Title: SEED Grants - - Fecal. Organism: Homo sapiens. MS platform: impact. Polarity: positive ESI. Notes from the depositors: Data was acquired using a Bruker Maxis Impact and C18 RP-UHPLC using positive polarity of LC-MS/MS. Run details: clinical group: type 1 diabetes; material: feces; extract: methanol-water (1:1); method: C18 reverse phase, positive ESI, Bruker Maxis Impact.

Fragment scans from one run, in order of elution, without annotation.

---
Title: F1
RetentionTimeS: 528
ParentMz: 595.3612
peakList:
  595.3616: 1.00
  593.3446: 0.29
  539.2969: 0.09
  537.2825: 0.07
  540.2979: 0.05
  593.4219: 0.05
  593.4849: 0.03
  576.5010: 0.02
  261.1342: 0.02
  592.4179: 0.02

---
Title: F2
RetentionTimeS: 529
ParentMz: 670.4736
peakList:
  670.4737: 1.00
  447.3038: 0.01
  117.0942: 0.01
  389.2631: 0.01
  407.2131: 0.01
  175.1378: 0.01
  505.3469: 0.01
  667.5314: 0.01
  157.1074: 0.01
  563.3917: 0.01

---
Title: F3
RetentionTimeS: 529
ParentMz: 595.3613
peakList:
  595.3608: 1.00
  593.3439: 0.26
  539.2957: 0.13
  540.2997: 0.05
  537.2822: 0.05
  465.2251: 0.03
  593.4248: 0.03
  576.4916: 0.03
  593.4969: 0.03
  481.2170: 0.02

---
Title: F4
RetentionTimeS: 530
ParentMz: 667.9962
peakList:
  524.5189: 1.00
  175.1363: 0.42
  117.0938: 0.37
  664.5228: 0.34
  621.4312: 0.34
  525.5253: 0.33
  665.4920: 0.31
  233.1808: 0.30
  389.2610: 0.29
  386.3847: 0.28

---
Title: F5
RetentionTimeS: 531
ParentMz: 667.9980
peakList:
  524.5195: 1.00
  525.5187: 0.50
  665.5159: 0.39
  447.3044: 0.31
  117.0957: 0.27
  505.3531: 0.26
  666.4783: 0.26
  389.2649: 0.26
  621.4347: 0.22
  563.3947: 0.20

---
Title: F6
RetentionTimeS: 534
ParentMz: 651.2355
peakList:
  337.1139: 1.00
  338.1189: 0.22
  648.4413: 0.12
  648.9430: 0.08
  649.4451: 0.07
  339.1199: 0.04
  585.4258: 0.03

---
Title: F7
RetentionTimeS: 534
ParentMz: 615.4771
peakList:
  615.4747: 1.00
  613.4748: 0.41
  261.1359: 0.13
  612.4440: 0.10
  335.2242: 0.08
  425.3549: 0.08
  337.2415: 0.07
  613.3531: 0.06
  321.2497: 0.06
  317.1795: 0.04

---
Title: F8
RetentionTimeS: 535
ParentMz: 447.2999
peakList:
  447.2990: 1.00
  188.0493: 0.17
  189.0555: 0.05
  445.2493: 0.04
  243.1065: 0.03
  311.1710: 0.02
  445.3444: 0.01
  179.0721: 0.01
  389.1802: 0.01
  315.1028: 0.01

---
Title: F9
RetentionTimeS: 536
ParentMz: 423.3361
peakList:
  423.3365: 1.00
  240.9204: 0.21
  162.9865: 0.11
  158.9699: 0.10
  222.9136: 0.10
  233.1298: 0.09
  180.9974: 0.08
  360.8549: 0.08
  107.0878: 0.08
  421.2588: 0.07

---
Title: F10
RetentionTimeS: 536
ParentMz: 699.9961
peakList:
  699.9965: 1.00
  697.4758: 0.04
  459.3405: 0.02
  401.2422: 0.02
  117.0924: 0.02
  226.9562: 0.02
  698.4547: 0.02
  447.3062: 0.02
  339.2999: 0.02
  261.1156: 0.01

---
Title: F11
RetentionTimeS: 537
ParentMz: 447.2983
peakList:
  447.2995: 1.00
  188.0493: 0.13
  445.2467: 0.06
  189.0583: 0.03
  444.3423: 0.03
  445.3143: 0.02
  389.1822: 0.02
  179.0733: 0.02
  187.0411: 0.02
  310.1647: 0.02

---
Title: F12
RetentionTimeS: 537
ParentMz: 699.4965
peakList:
  699.4960: 1.00
  697.5187: 0.02
  117.0948: 0.01
  389.2635: 0.01
  697.4795: 0.01
  696.6030: 0.01
  563.3975: 0.01
  311.3019: 0.01
  447.3105: 0.01
  339.3008: 0.01
